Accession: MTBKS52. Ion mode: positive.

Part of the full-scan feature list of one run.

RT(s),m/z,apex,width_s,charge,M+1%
996,710.654,1.4e1,6,-,-
996,722.613,1.3e1,4,-,-
996,101.511,6.1e0,4,-,-
997,587.523,2.4e1,4,-,-
997,670.633,2.1e1,6,-,-
997,689.677,2.0e1,8,-,-
997,406.333,1.7e1,4,-,-
997,734.745,1.2e1,4,-,-
997,124.095,1.1e1,6,-,-
997,453.790,1.0e1,4,-,-
998,576.546,3.7e1,5,-,-
998,103.960,3.1e1,30,-,-
998,757.737,6.1e0,5,-,-
998,582.604,3.9e1,5,-,-
998,566.565,3.9e1,4,-,-
998,550.533,3.3e1,10,-,-
998,696.636,1.8e1,6,-,-
999,594.597,4.7e1,4,-,-
999,600.542,2.2e1,7,-,-
999,722.709,1.7e1,5,-,-
999,686.665,1.7e1,4,-,-
999,572.518,2.0e1,3,-,-
999,693.674,2.0e1,4,-,-
999,454.452,5.9e0,4,-,-
1000,415.286,4.4e1,4,-,-
1000,261.155,3.0e1,4,-,-
1000,579.559,2.7e1,5,-,-
1000,553.553,2.4e1,14,-,-
1000,539.527,2.0e1,4,-,-
1001,538.535,4.1e1,9,-,-
1001,623.613,2.9e1,9,-,-
1001,586.528,1.4e1,3,-,-
1001,142.104,9.1e0,5,-,-
1001,646.628,3.5e1,5,-,-
1001,619.589,3.4e1,6,-,-
1001,574.529,3.0e1,11,-,-
1001,493.451,7.1e0,4,-,-
1001,743.662,6.1e0,4,-,-
1002,102.131,4.3e1,43,-,-
1002,658.611,3.2e1,6,-,-
1002,685.645,2.0e1,3,-,-
1002,691.681,1.7e1,5,-,-
1002,724.664,1.4e1,4,-,-
1002,129.991,1.4e1,8,-,-
1002,226.955,1.1e1,6,-,-
1002,506.470,8.9e0,4,-,-
1002,338.350,3.8e1,5,-,-
1002,645.611,2.8e1,12,-,-
1002,677.657,1.7e1,4,-,-
1002,710.679,1.7e1,5,-,-
1002,124.090,1.2e1,4,-,-
1003,610.618,3.7e1,7,-,-
1003,605.581,3.7e1,6,-,-
1003,616.580,3.6e1,8,-,-
1003,182.193,3.1e1,11,-,-
1003,672.631,2.7e1,2,-,-
1003,563.524,2.3e1,8,-,-
1003,158.964,8.9e0,4,-,-
1003,737.547,7.1e0,5,-,-
1003,770.758,7.1e0,3,-,-
1003,338.345,4.4e1,5,-,-
1003,577.550,3.5e1,3,-,-
1003,567.558,2.8e1,5,-,-
1003,508.485,2.1e1,6,-,-
1003,532.490,1.6e1,3,-,-
1003,533.483,1.5e1,4,-,-
1003,142.099,9.1e0,2,-,-
1004,149.030,4.5e1,9,-,-
1004,624.633,3.6e1,6,-,-
1004,651.653,2.7e1,9,-,-
1004,567.541,2.4e1,4,-,-
1004,559.490,1.9e1,4,-,-
1004,518.468,1.4e1,11,-,-
1004,282.219,7.7e0,6,-,-
1004,537.511,2.8e1,4,-,-
1004,772.755,1.1e1,4,-,-
1005,661.637,4.3e1,7,-,-
1005,171.151,1.3e1,4,-,-
1005,355.279,1.2e1,6,-,-
1005,173.082,8.1e0,5,-,-
1005,646.617,3.7e1,4,-,-
1005,690.671,3.3e1,9,-,-
1005,273.174,3.3e1,10,-,-
1005,588.542,3.0e1,9,-,-
1005,684.635,1.9e1,4,-,-
1005,673.649,1.8e1,4,-,-
1005,544.482,1.5e1,6,-,-
1005,265.971,1.4e1,7,-,-
1005,485.383,9.0e0,4,-,-
1006,635.619,3.5e1,8,-,-
1006,596.598,3.5e1,3,-,-
1006,647.599,3.1e1,4,-,-
1006,702.693,2.6e1,4,-,-
1006,487.381,1.5e1,5,-,-
1006,511.486,1.2e1,5,-,-
1006,607.596,4.2e1,4,-,-
1006,598.627,1.9e1,4,-,-
1006,489.406,7.1e0,3,-,-
1007,620.618,4.5e1,6,-,-
1007,578.566,4.3e1,4,-,-
1007,634.625,4.3e1,9,-,-
1007,522.504,3.0e1,8,-,-
1007,392.291,2.7e1,7,-,-
1007,671.604,2.6e1,9,-,-
1007,631.580,2.3e1,3,-,-
1007,534.502,2.3e1,12,-,-
1007,217.108,1.9e1,11,-,-
1007,173.082,8.1e0,5,-,-
1007,927.245,6.8e0,6,-,-
1007,676.663,3.4e1,5,-,-
1007,671.626,2.7e1,4,-,-
1007,584.617,2.1e1,5,-,-
1008,576.544,4.3e1,4,-,-
1008,675.648,3.2e1,8,-,-
1008,602.559,3.0e1,4,-,-
1008,540.554,2.5e1,4,-,-
1008,722.691,2.0e1,4,-,-
1008,693.713,1.4e1,3,-,-
1008,136.026,1.3e1,3,-,-
1008,527.524,1.1e1,3,-,-
1008,550.185,6.1e0,5,-,-
1008,537.522,2.7e1,4,-,-
1008,617.572,2.4e1,4,-,-
1008,561.508,2.3e1,5,-,-
1008,508.478,1.9e1,6,-,-
1008,555.566,1.7e1,4,-,-
1008,394.311,1.5e1,5,-,-
1008,443.334,1.3e1,5,-,-
1008,355.294,1.0e1,5,-,-
1009,605.582,3.4e1,9,-,-
1009,497.496,1.0e1,5,-,-
1009,139.993,7.1e0,8,-,-
1009,603.556,3.4e1,7,-,-
1009,630.602,2.8e1,4,-,-
1009,672.634,2.7e1,5,-,-
1009,688.662,2.4e1,4,-,-
1009,656.606,2.3e1,8,-,-
1009,112.116,6.1e0,4,-,-
1010,568.581,4.4e1,14,-,-
1010,660.640,3.2e1,9,-,-
1010,577.556,2.6e1,4,-,-
1010,545.485,2.3e1,4,-,-
1010,215.127,1.5e1,3,-,-
1010,491.432,1.1e1,5,-,-
1010,596.609,4.4e1,8,-,-
1010,636.640,3.7e1,3,-,-
1010,619.585,3.3e1,5,-,-
1010,629.582,2.5e1,6,-,-
1010,575.517,2.5e1,7,-,-
1010,112.020,1.2e1,6,-,-
1010,105.956,9.1e0,4,-,-
1011,650.643,4.1e1,5,-,-
1011,706.690,3.0e1,5,-,-
1011,723.693,2.2e1,3,-,-
1011,730.705,1.7e1,5,-,-
1011,558.487,1.3e1,4,-,-
1011,634.616,4.6e1,7,-,-
1011,647.618,3.4e1,11,-,-
1011,615.541,2.5e1,4,-,-
1011,124.088,1.2e1,4,-,-
1011,236.979,7.1e0,4,-,-
1012,607.601,3.6e1,4,-,-
1012,645.600,3.3e1,14,-,-
1012,758.723,1.2e1,7,-,-
1012,727.699,9.1e0,4,-,-
1012,624.632,3.8e1,5,-,-
1012,571.483,2.8e1,3,-,-
1012,687.626,2.0e1,3,-,-
1012,698.663,1.8e1,7,-,-
1012,105.961,1.3e1,4,-,-
1013,679.679,1.8e1,5,-,-
1013,693.726,9.1e0,5,-,-
1013,538.539,3.6e1,7,-,-
1013,554.567,3.1e1,10,-,-
1013,565.540,2.7e1,7,-,-
1013,551.534,2.2e1,3,-,-
1013,407.343,1.0e1,5,-,-
1013,147.939,6.1e0,4,-,-
1014,526.537,3.7e1,10,-,-
1014,623.634,3.0e1,2,-,-
1014,685.638,2.1e1,4,-,-
1014,498.515,1.3e1,3,-,-
1014,517.433,1.1e1,6,-,-
1014,646.617,3.7e1,8,-,-
1014,548.518,3.5e1,8,-,-
1014,553.550,3.1e1,2,-,-
1014,621.614,3.0e1,6,-,-
1014,710.668,2.1e1,4,-,-
1014,744.691,1.8e1,4,-,-
1014,531.466,1.3e1,6,-,-
1014,780.741,9.1e0,6,-,-
1015,655.593,2.5e1,5,-,-
1015,111.019,1.7e1,13,-,-
1015,711.666,1.6e1,8,-,-
1015,170.106,1.1e1,6,-,-
1015,618.595,4.5e1,16,-,-
1015,672.627,3.2e1,3,-,-
1015,510.522,2.7e1,3,-,-
1015,616.569,2.4e1,3,-,-
1015,535.500,2.0e1,6,-,-
